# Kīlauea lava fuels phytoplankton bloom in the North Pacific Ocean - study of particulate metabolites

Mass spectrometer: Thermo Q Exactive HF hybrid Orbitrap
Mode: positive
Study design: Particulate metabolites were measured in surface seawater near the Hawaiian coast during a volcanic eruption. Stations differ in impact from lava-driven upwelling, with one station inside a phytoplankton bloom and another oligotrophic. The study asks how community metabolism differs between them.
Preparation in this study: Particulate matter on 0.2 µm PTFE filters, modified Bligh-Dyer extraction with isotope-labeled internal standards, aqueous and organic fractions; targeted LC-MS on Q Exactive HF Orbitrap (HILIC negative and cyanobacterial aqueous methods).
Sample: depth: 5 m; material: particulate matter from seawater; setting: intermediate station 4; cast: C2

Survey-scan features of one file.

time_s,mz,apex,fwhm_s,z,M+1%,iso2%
902,111.0205,2.8e5,7,-,-,-
904,91.0296,1.3e5,5,-,-,-
904,144.9963,3.7e4,9,-,-,-
907,593.5982,2.4e5,6,1,40,9
910,216.0959,5.6e4,19,-,-,-
912,144.9679,3.7e4,7,-,-,-
914,111.0205,2.5e5,14,-,-,-
914,540.5354,6.3e4,8,1,40,-
915,407.7477,3.8e4,113,-,-,-
918,114.5586,1.9e5,278,-,-,-
919,750.4073,5.7e4,4,1,44,45
921,216.0962,5.4e4,20,-,-,-
921,133.0635,3.6e4,196,-,-,-
927,105.0451,1.2e5,4,-,-,-
929,105.0451,1.1e5,3,-,-,-
929,103.9559,2.6e5,181,-,-,-
932,105.0451,1.1e5,3,-,-,-
933,91.0296,1.4e5,124,-,-,-
935,111.0206,2.3e5,17,-,-,-
935,216.0951,4.9e4,9,-,-,-
937,105.0451,1.1e5,5,-,-,-
939,105.0451,1.0e5,3,-,-,-
945,105.0451,1.1e5,3,-,-,-
947,709.0731,6.7e4,189,-,-,-
947,724.9751,4.1e4,110,-,-,-
947,217.8943,4.4e4,113,-,-,-
948,216.0963,5.2e4,24,-,-,-
949,105.0451,1.1e5,4,-,-,-
949,716.0256,7.6e4,198,-,-,-
949,722.0167,4.1e4,189,-,-,-
950,111.0206,2.1e5,6,-,-,-
953,115.5574,3.9e4,27,-,-,-
954,105.0451,1.0e5,3,-,-,-
954,164.9205,7.5e4,139,-,-,-
955,196.8651,4.8e4,128,-,-,-
956,198.8621,4.7e4,120,-,-,-
956,105.0451,1.0e5,5,-,-,-
958,343.0057,5.6e4,191,-,-,-
958,338.0502,5.1e4,178,-,-,-
958,152.0566,4.9e4,229,-,-,-
959,314.7794,3.6e4,97,-,-,-
960,722.9780,4.9e4,206,-,-,-
961,105.0451,1.0e5,3,-,-,-
962,714.0285,4.7e4,184,-,-,-
962,144.9964,3.5e4,47,-,-,-
963,105.0451,1.0e5,1,-,-,-
963,720.0196,7.3e4,198,-,-,-
964,275.8529,4.3e4,94,-,-,-
964,200.9622,5.0e4,144,-,-,-
964,215.8971,4.1e4,129,-,-,-
965,105.0451,1.0e5,2,-,-,-
965,198.9651,6.0e4,163,-,-,-
967,105.0451,9.7e4,3,-,-,-
969,717.0612,7.1e4,184,-,-,-
970,105.0450,1.0e5,2,-,-,-
973,216.0962,5.8e4,28,-,-,-
974,105.0451,9.9e4,5,-,-,-
975,715.0642,1.1e5,201,-,-,-
975,180.0729,3.4e4,4,-,-,-
976,345.0027,4.3e4,183,-,-,-
976,713.0672,1.4e5,203,-,-,-
976,718.0226,9.3e4,207,-,-,-
977,314.8678,3.5e4,79,-,-,-
978,297.9358,6.0e4,80,-,-,-
979,105.0451,1.1e5,27,-,-,-
980,248.1699,4.1e4,241,-,-,-
983,720.9810,4.2e4,175,-,-,-
986,196.0068,4.9e4,157,-,-,-
990,354.9320,5.8e4,150,-,-,-
991,194.0097,6.4e4,195,-,-,-
1000,216.0963,4.1e4,23,-,-,-
1001,94.5460,9.2e4,12,-,-,-
1011,94.5464,8.0e4,26,-,-,-
1011,216.0964,3.8e4,46,-,-,-
1016,110.5220,6.4e4,3,-,-,-
1017,110.5220,7.1e4,12,-,-,-
1025,104.1074,1.5e5,113,-,-,-
1030,94.5460,6.0e4,9,-,-,-
1033,110.5220,5.3e4,14,-,-,-
1037,179.0637,4.2e4,108,-,-,-
1038,187.1264,7.4e4,111,-,-,-
1038,101.0795,4.8e4,173,-,-,-
1039,158.1539,8.9e4,206,-,-,-
1041,140.1434,4.7e4,83,-,-,-
1045,94.5462,5.0e4,8,-,-,-
1046,144.9679,3.6e4,24,-,-,-
1046,110.5220,3.9e4,2,-,-,-
1048,110.5220,3.6e4,4,-,-,-
1050,296.7903,5.4e4,100,-,-,-
1053,144.9959,4.1e4,13,-,-,-
1055,250.9878,5.9e4,155,-,-,-
1057,110.5220,3.9e4,14,-,-,-
1061,162.9070,5.7e4,78,-,-,-
1066,103.9559,3.1e5,45,-,-,-
1068,144.9932,6.0e4,6,-,-,-
1069,340.0474,4.3e4,154,-,-,-
1072,174.1277,4.9e4,183,-,-,-
1072,110.5220,3.8e4,6,-,-,-
1073,103.9558,3.6e5,5,-,-,-
1073,426.2908,3.5e4,42,-,-,-
